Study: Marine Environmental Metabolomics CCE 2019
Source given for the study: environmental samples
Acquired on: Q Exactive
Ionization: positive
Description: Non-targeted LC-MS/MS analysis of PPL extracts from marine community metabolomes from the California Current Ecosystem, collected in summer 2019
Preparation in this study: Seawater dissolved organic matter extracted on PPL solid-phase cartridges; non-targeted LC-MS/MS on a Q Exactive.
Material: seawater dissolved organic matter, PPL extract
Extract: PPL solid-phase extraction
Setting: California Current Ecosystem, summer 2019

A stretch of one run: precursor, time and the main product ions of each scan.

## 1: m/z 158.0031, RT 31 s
78.9977 / 21; 97.0081 / 59; 106.9924 / 92; 111.9687 / 3; 125.0028 / 100; 158.0030 / 3

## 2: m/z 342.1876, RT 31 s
84.0448 / 3; 117.0551 / 6; 144.0655 / 2; 146.0811 / 3; 162.0763 / 5; 163.0799 / 2; 164.0920 / 6; 181.1184 / 100; 205.1187 / 5; 220.9818 / 4; 262.9188 / 16; 272.9030 / 12; 280.9286 / 3; 290.9135 / 20; 342.1872 / 23

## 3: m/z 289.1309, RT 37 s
83.0497 / 33; 84.0451 / 54; 86.0606 / 40; 93.0705 / 51; 98.0606 / 52; 110.0604 / 53; 111.0444 / 39; 113.0003 / 34; 113.0600 / 35; 126.0554 / 40; 128.0709 / 37; 134.0606 / 44; 138.0549 / 34; 141.1024 / 54; 152.0702 / 37; 187.1079 / 34; 211.1079 / 38; 229.1187 / 43; 257.0644 / 52; 257.1146 / 65; 271.1070 / 73; 271.1316 / 100

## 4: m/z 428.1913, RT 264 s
101.0602 / 49; 141.0548 / 42; 155.0340 / 61; 169.0497 / 73; 201.0765 / 48; 273.1133 / 39; 287.1290 / 43; 301.1079 / 38; 315.1238 / 58; 329.1399 / 44; 333.0977 / 43; 333.1352 / 46; 347.1133 / 54; 347.1510 / 62; 361.1298 / 45; 365.1244 / 49; 375.1451 / 77; 379.1033 / 41; 393.1178 / 84; 393.1571 / 100; 411.1295 / 48; 411.1770 / 48

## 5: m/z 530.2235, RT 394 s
109.0654 / 45; 153.0548 / 45; 167.0705 / 43; 297.1125 / 52; 311.1277 / 42; 315.1229 / 43; 325.1072 / 48; 329.1389 / 45; 339.1226 / 42; 343.1176 / 59; 357.1339 / 66; 371.1118 / 42; 375.1462 / 43; 385.1280 / 51; 403.1389 / 68; 417.1534 / 62; 421.1523 / 42; 431.1295 / 46; 435.1701 / 70; 463.1583 / 96; 481.2266 / 100; 495.1851 / 49

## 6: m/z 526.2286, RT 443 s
95.0497 / 55; 109.0654 / 59; 135.0806 / 52; 293.1173 / 51; 297.1127 / 57; 311.1279 / 73; 325.1442 / 67; 329.1389 / 55; 339.1235 / 72; 353.1389 / 84; 357.1335 / 61; 371.1492 / 78; 381.1292 / 58; 385.1674 / 51; 399.1411 / 81; 413.1545 / 53; 417.1549 / 66; 431.1675 / 97; 459.1573 / 90; 477.1721 / 100; 491.1839 / 74; 509.2000 / 53

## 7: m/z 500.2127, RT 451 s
267.1022 / 62; 271.0970 / 62; 285.1130 / 75; 299.1285 / 65; 313.1075 / 93; 313.1438 / 73; 327.1232 / 68; 327.1600 / 59; 331.1179 / 68; 341.1022 / 59; 345.1339 / 79; 355.1550 / 70; 359.1122 / 60; 373.1283 / 93; 373.1658 / 81; 387.1818 / 64; 391.1361 / 88; 405.1542 / 100; 419.1253 / 64; 433.1361 / 73; 433.1882 / 79; 451.1534 / 98

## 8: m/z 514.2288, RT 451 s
267.1031 / 45; 281.1173 / 51; 285.1125 / 47; 299.1282 / 61; 313.1075 / 52; 313.1442 / 46; 327.1230 / 63; 341.1385 / 67; 345.1336 / 49; 355.1180 / 55; 359.1497 / 69; 369.1333 / 58; 373.1268 / 49; 387.1431 / 100; 401.1572 / 50; 405.1559 / 61; 415.1341 / 48; 419.1715 / 87; 433.1466 / 47; 447.1609 / 92; 465.1811 / 93; 479.1865 / 50

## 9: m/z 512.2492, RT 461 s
173.0960 / 60; 269.1180 / 62; 283.1333 / 57; 297.1124 / 63; 297.1489 / 56; 311.1280 / 69; 325.1440 / 84; 329.1388 / 61; 339.1600 / 70; 343.1174 / 66; 357.1334 / 70; 357.1708 / 58; 367.1546 / 69; 385.1272 / 75; 385.1656 / 82; 399.1842 / 70; 403.1331 / 65; 417.2000 / 81; 435.1613 / 60; 445.1946 / 100; 463.1483 / 69; 477.2217 / 81

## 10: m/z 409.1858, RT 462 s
201.0913 / 52; 211.1119 / 69; 215.1064 / 64; 225.1276 / 47; 229.1225 / 72; 239.1072 / 57; 243.1016 / 55; 243.1383 / 54; 253.1232 / 60; 257.1168 / 71; 271.0971 / 51; 271.1331 / 100; 285.1130 / 49; 285.1490 / 54; 299.1282 / 94; 313.1438 / 60; 317.1389 / 74; 331.1542 / 93; 349.1653 / 46; 359.1492 / 72; 377.1613 / 72; 391.1735 / 47

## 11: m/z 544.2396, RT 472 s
95.0498 / 63; 167.0706 / 58; 179.0704 / 52; 181.0862 / 53; 297.1123 / 74; 311.1276 / 55; 315.1233 / 54; 325.1072 / 52; 339.1228 / 57; 343.1176 / 61; 357.1333 / 88; 371.1503 / 56; 385.1273 / 77; 389.1635 / 56; 403.1366 / 61; 417.1526 / 91; 435.1688 / 61; 445.1423 / 55; 449.1830 / 77; 463.1576 / 71; 477.1691 / 74; 495.1901 / 100

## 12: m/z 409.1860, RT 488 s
157.1012 / 55; 201.0912 / 62; 211.1123 / 83; 215.1074 / 69; 225.1277 / 57; 229.1229 / 84; 239.1073 / 85; 243.1012 / 68; 243.1378 / 70; 253.1226 / 68; 257.1175 / 99; 271.1335 / 100; 285.1129 / 61; 289.1439 / 56; 299.1285 / 100; 313.1439 / 64; 317.1392 / 90; 331.1544 / 91; 349.1657 / 57; 359.1490 / 69; 377.1603 / 79; 409.1900 / 79

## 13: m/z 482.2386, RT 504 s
109.0650 / 38; 253.1232 / 43; 267.1389 / 41; 295.1329 / 59; 309.1485 / 46; 313.1438 / 60; 327.1229 / 47; 327.1595 / 60; 337.1435 / 48; 341.1382 / 53; 355.1543 / 72; 369.1700 / 54; 373.1266 / 38; 373.1653 / 73; 383.1491 / 46; 387.1414 / 39; 387.1808 / 74; 401.1607 / 46; 415.1744 / 79; 433.1429 / 49; 433.1941 / 100; 447.2009 / 60

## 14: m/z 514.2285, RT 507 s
109.0650 / 61; 167.0709 / 62; 257.1173 / 71; 285.1127 / 75; 313.1070 / 70; 327.1230 / 87; 327.1598 / 67; 345.1337 / 66; 355.1176 / 75; 355.1549 / 64; 359.1500 / 72; 369.1735 / 65; 373.1261 / 84; 387.1436 / 84; 387.1816 / 76; 405.1528 / 100; 415.1840 / 75; 419.1630 / 75; 433.1396 / 69; 447.1627 / 81; 447.2064 / 61; 465.1685 / 96

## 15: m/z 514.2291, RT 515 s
285.1126 / 65; 295.1331 / 57; 299.1281 / 77; 313.1438 / 59; 327.1229 / 72; 327.1593 / 74; 341.1386 / 61; 345.1333 / 79; 355.1175 / 56; 355.1549 / 64; 359.1488 / 64; 369.1714 / 70; 373.1252 / 73; 387.1432 / 85; 387.1815 / 81; 405.1490 / 100; 415.1827 / 72; 419.1617 / 62; 433.1395 / 76; 437.1810 / 58; 447.2126 / 89; 465.1674 / 91

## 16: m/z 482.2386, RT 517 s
253.1237 / 28; 267.1377 / 32; 295.1346 / 33; 299.1657 / 27; 309.1496 / 30; 313.1448 / 37; 327.1611 / 41; 337.1445 / 28; 341.1396 / 42; 355.1559 / 53; 373.1289 / 27; 373.1666 / 44; 383.1511 / 28; 387.1823 / 47; 391.1773 / 30; 401.1617 / 31; 405.1972 / 32; 415.1756 / 52; 433.1926 / 63; 447.1988 / 40; 465.2171 / 27; 482.2433 / 100

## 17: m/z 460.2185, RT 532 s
217.0863 / 39; 231.1017 / 66; 245.1172 / 51; 259.0970 / 65; 263.1270 / 41; 273.1127 / 60; 277.1076 / 41; 287.0919 / 45; 291.1231 / 66; 301.1071 / 56; 301.1438 / 44; 305.1387 / 43; 319.1178 / 76; 333.1331 / 62; 337.1278 / 100; 347.1125 / 39; 351.1440 / 93; 361.1277 / 49; 365.1587 / 38; 379.1382 / 74; 393.1485 / 44; 411.1638 / 95

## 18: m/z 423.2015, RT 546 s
109.0652 / 57; 171.1169 / 57; 211.1120 / 74; 215.1073 / 58; 225.1275 / 74; 229.1224 / 67; 239.1075 / 53; 243.1384 / 67; 253.1231 / 88; 257.1176 / 61; 267.1387 / 55; 271.1333 / 97; 285.1491 / 100; 299.1285 / 73; 303.1597 / 67; 313.1442 / 100; 331.1546 / 90; 345.1700 / 82; 359.1497 / 58; 373.1631 / 53; 391.1765 / 90; 423.2075 / 72

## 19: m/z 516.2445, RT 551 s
99.0445 / 86; 107.0859 / 75; 109.0652 / 64; 119.0860 / 55; 167.0711 / 65; 181.0864 / 54; 231.1015 / 54; 269.1176 / 59; 287.1283 / 68; 297.1125 / 65; 315.1231 / 70; 329.1393 / 60; 343.1180 / 56; 347.1501 / 53; 357.1332 / 60; 375.1431 / 83; 389.1566 / 74; 407.1697 / 98; 417.1447 / 53; 435.1572 / 76; 449.1717 / 66; 467.1910 / 100

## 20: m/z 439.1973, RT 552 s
107.0860 / 45; 109.0653 / 47; 121.0652 / 43; 127.0390 / 57; 135.0807 / 43; 141.0548 / 59; 149.0598 / 100; 151.0755 / 45; 163.0753 / 45; 167.0708 / 45; 179.0704 / 58; 185.0963 / 43; 191.0704 / 54; 245.1170 / 45; 269.1173 / 56; 269.1537 / 44; 287.1277 / 42; 315.1222 / 42; 329.1384 / 56; 329.1751 / 45; 347.1499 / 43; 389.1559 / 57

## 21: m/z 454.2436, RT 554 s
184.0735 / 93; 267.1382 / 53; 271.1331 / 47; 281.1539 / 42; 285.1128 / 47; 285.1487 / 61; 299.1281 / 43; 299.1644 / 72; 309.1487 / 40; 313.1435 / 54; 327.1226 / 40; 327.1594 / 93; 345.1326 / 49; 345.1699 / 82; 355.1541 / 53; 359.1856 / 83; 373.1650 / 69; 377.1961 / 49; 387.1796 / 84; 405.1518 / 57; 405.1917 / 100; 419.2071 / 65

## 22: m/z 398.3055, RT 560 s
205.0858 / 8; 211.1125 / 7; 215.1069 / 8; 226.1591 / 10; 229.1227 / 14; 243.1380 / 12; 257.1174 / 9; 261.1489 / 8; 271.1333 / 13; 289.1438 / 15; 299.1284 / 9; 303.1596 / 13; 307.1543 / 7; 317.1387 / 13; 321.1702 / 12; 331.1541 / 12; 335.1856 / 12; 349.1275 / 10; 349.1647 / 18; 363.1801 / 8; 381.1908 / 9; 398.3058 / 100

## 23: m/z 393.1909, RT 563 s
157.1011 / 41; 171.1169 / 39; 185.0961 / 37; 199.1120 / 44; 213.1275 / 58; 223.1132 / 37; 227.1071 / 52; 227.1425 / 39; 241.1224 / 82; 245.1169 / 37; 255.1378 / 68; 259.1326 / 48; 269.1173 / 55; 273.1487 / 60; 283.1331 / 70; 301.1436 / 100; 315.1591 / 62; 329.1386 / 47; 333.1698 / 55; 343.1537 / 42; 361.1643 / 70; 393.1898 / 72

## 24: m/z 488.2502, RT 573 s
93.0705 / 50; 95.0496 / 48; 107.0860 / 63; 109.0652 / 52; 119.0857 / 51; 181.0861 / 53; 227.1089 / 50; 231.1012 / 54; 269.1181 / 53; 287.1283 / 85; 301.1440 / 69; 315.1226 / 55; 319.1546 / 58; 329.1387 / 76; 347.1493 / 85; 361.1652 / 54; 375.1426 / 68; 379.1767 / 85; 389.1568 / 59; 407.1703 / 96; 421.1812 / 50; 439.2008 / 100

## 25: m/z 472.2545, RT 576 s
107.0859 / 52; 119.0857 / 53; 123.0806 / 57; 215.1066 / 55; 229.1230 / 56; 243.1383 / 57; 253.1239 / 53; 257.1173 / 52; 271.1328 / 59; 285.1488 / 66; 289.1437 / 50; 303.1595 / 52; 313.1434 / 87; 331.1540 / 83; 345.1696 / 84; 359.1484 / 64; 363.1804 / 83; 373.1642 / 74; 391.1758 / 98; 405.1913 / 69; 423.2075 / 100; 472.2605 / 92

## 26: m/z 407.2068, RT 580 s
107.0860 / 48; 119.0857 / 54; 157.1012 / 54; 213.1275 / 48; 227.1074 / 47; 227.1436 / 44; 237.1279 / 55; 241.1227 / 57; 255.1380 / 76; 269.1541 / 68; 273.1490 / 43; 283.1333 / 65; 287.1646 / 45; 297.1491 / 82; 301.1438 / 45; 315.1597 / 100; 325.1438 / 45; 329.1748 / 60; 343.1550 / 55; 347.1858 / 56; 375.1807 / 77; 407.2108 / 65

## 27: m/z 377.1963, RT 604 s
107.0859 / 41; 119.0859 / 42; 133.1014 / 39; 157.1011 / 39; 171.1169 / 42; 183.1171 / 38; 197.1328 / 46; 211.1120 / 50; 225.1278 / 61; 229.1226 / 41; 239.1435 / 48; 243.1384 / 56; 257.1535 / 60; 267.1379 / 66; 271.1693 / 46; 285.1488 / 100; 299.1642 / 59; 313.1432 / 73; 317.1750 / 63; 345.1695 / 91; 345.2069 / 40; 377.1930 / 54

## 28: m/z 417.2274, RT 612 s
81.0706 / 47; 93.0706 / 44; 95.0861 / 45; 105.0704 / 43; 107.0860 / 55; 109.1017 / 47; 119.0859 / 56; 121.0651 / 49; 121.1015 / 48; 145.1013 / 45; 157.1012 / 51; 159.1169 / 96; 187.1120 / 100; 307.1699 / 59; 311.1644 / 51; 325.1805 / 54; 335.1642 / 62; 353.1758 / 52; 357.2067 / 46; 367.1899 / 92; 385.2030 / 79; 417.2314 / 94

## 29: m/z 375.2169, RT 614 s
81.0706 / 43; 95.0861 / 47; 107.0860 / 43; 109.1017 / 43; 115.0394 / 62; 119.0857 / 48; 157.1014 / 47; 223.1483 / 42; 241.1223 / 42; 241.1590 / 45; 255.1386 / 57; 255.1741 / 46; 269.1546 / 53; 283.1337 / 63; 283.1698 / 81; 294.1783 / 71; 297.1856 / 44; 301.1809 / 47; 315.1963 / 60; 343.1539 / 88; 343.1912 / 100; 375.2216 / 70

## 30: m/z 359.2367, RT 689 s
81.0705 / 11; 95.0864 / 5; 105.0705 / 7; 109.0656 / 5; 110.9871 / 5; 116.0040 / 4; 119.0860 / 7; 123.1173 / 11; 137.1331 / 5; 175.1099 / 4; 179.0863 / 10; 184.9244 / 5; 193.1018 / 7; 221.1335 / 6; 273.1305 / 5; 289.1594 / 6; 343.2076 / 8; 359.2357 / 100
